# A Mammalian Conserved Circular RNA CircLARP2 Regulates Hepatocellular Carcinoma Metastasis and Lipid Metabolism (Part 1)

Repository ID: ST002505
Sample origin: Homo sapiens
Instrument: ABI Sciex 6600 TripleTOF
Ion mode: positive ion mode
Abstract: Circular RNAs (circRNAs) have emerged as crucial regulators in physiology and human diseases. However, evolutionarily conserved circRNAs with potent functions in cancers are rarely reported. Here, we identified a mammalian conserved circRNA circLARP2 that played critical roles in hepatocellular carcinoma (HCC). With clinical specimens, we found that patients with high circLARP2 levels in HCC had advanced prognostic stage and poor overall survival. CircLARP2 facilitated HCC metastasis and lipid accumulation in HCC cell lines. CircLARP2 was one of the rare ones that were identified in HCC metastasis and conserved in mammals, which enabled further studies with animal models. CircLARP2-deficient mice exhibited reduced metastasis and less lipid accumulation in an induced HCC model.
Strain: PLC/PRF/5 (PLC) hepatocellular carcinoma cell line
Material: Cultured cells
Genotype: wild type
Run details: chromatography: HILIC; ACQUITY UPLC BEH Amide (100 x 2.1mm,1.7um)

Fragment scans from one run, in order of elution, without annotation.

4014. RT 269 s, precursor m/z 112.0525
83.9118:100

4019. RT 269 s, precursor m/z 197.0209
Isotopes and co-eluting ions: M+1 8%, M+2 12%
57.0697:100

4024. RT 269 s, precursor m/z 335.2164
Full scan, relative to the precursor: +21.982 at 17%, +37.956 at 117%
218.1358:100 85.0277:82 60.0819:21 159.0621:14 118.0913:3 144.0964:3 204.0243:3

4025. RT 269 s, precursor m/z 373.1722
156.0425:100 112.0576:9 197.0182:6 256.0981:6 184.0818:3 197.0123:3

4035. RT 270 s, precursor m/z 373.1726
156.0408:100 112.0501:7 197.0221:7 184.0818:3 242.0829:3 242.0939:3 256.0846:3 256.0981:3

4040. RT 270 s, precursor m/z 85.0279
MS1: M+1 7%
84.9149:100

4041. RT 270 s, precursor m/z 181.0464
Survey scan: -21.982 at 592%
98.9745:100 54.9872:17 96.0757:3 98.6742:3

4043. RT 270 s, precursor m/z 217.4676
85.0276:100 98.9759:6 100.1101:6 155.0697:6

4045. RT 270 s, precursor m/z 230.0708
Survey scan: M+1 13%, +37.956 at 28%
98.9759:100 54.9851:40 56.9625:40 67.0536:40 90.0548:40 86.0335:20 122.0219:20 124.0419:20

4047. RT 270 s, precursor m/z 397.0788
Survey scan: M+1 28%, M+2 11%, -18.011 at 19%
176.0680:100 296.0319:100 156.0459:67 324.0512:67 324.0639:67

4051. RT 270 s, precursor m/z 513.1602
197.0259:100 256.0911:100 296.0246:100 296.0512:50 296.0052:25

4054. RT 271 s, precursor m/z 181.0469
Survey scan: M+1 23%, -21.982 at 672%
98.9759:100 54.9882:15

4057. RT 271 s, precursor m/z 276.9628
86.0582:100 102.0470:100 102.0612:100

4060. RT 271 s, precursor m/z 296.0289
104.1100:100 165.9657:100 279.1169:100 296.0319:100

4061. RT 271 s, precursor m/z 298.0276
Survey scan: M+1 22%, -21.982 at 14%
40.9572:100 98.9731:50 136.0559:50

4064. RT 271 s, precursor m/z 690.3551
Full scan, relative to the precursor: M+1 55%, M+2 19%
256.0956:100 197.0220:20 473.2271:10 182.0473:5 204.0723:5 399.1938:5 469.0728:5 473.1874:5 473.2455:5

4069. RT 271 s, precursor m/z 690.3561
256.0890:100 197.0241:31 473.2121:9 232.1535:6 182.0493:3 207.9995:3 216.0570:3 239.9754:3 296.0392:3 399.1967:3 473.2243:3

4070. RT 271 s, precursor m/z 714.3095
240.1148:100 256.0980:42 497.1772:34 280.0522:25 457.2457:25 181.0439:17 497.1928:17 497.2054:17 176.8689:8 280.0334:8 497.2148:8

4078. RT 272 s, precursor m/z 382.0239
341.0604:100 118.0851:50 156.0776:50 264.0703:50 266.9944:50 281.0502:50 308.0864:50 309.0861:50

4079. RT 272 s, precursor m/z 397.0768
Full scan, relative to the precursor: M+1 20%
324.0691:100 176.0662:68 225.9690:68 296.0296:51 324.0539:51 156.0425:34 209.9904:34 225.9521:34 176.0830:17 188.0090:17 207.9975:17 209.9761:17 227.9654:17 247.9911:17

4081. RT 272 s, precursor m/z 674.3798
240.1191:100 181.0439:19 457.2397:13 166.0798:6 197.0201:6 232.1557:6 256.0800:6 257.0884:6 258.1011:6

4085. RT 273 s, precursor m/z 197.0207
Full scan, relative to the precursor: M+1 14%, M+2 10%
61.0135:100 56.0457:67 113.0475:67 45.0465:33 57.0687:33 112.0011:33 151.1161:33 152.9319:33

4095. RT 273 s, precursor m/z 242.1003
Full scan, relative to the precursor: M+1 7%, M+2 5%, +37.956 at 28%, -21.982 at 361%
112.0368:100 242.1027:100 212.0972:50 224.0846:50

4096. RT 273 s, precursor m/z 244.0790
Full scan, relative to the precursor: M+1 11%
118.0821:100 83.0004:50 100.0765:50 108.0568:50 112.0650:50 118.0898:50

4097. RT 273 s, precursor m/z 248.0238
81.9972:100 86.9562:100 141.9989:75 144.0155:75 98.9537:25 98.9718:25 118.0806:25

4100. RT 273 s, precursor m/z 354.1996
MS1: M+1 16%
137.0708:100 218.1338:5 85.0316:4 94.0630:2

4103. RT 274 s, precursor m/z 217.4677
85.0238:100 57.0315:25

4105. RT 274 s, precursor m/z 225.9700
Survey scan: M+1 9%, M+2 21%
102.9704:100 110.0702:100

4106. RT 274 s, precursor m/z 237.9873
94.9222:100 94.9345:100 120.1001:100 121.1017:100 177.0633:100 178.0707:100 202.0619:100 102.0883:50

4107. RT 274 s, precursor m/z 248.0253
141.9938:100 81.9933:75 144.0137:75 86.9562:50 98.9788:50 118.0897:50 79.9776:25 93.9908:25 98.9676:25 100.9697:25 115.9782:25 139.9849:25 188.0013:25 188.0302:25
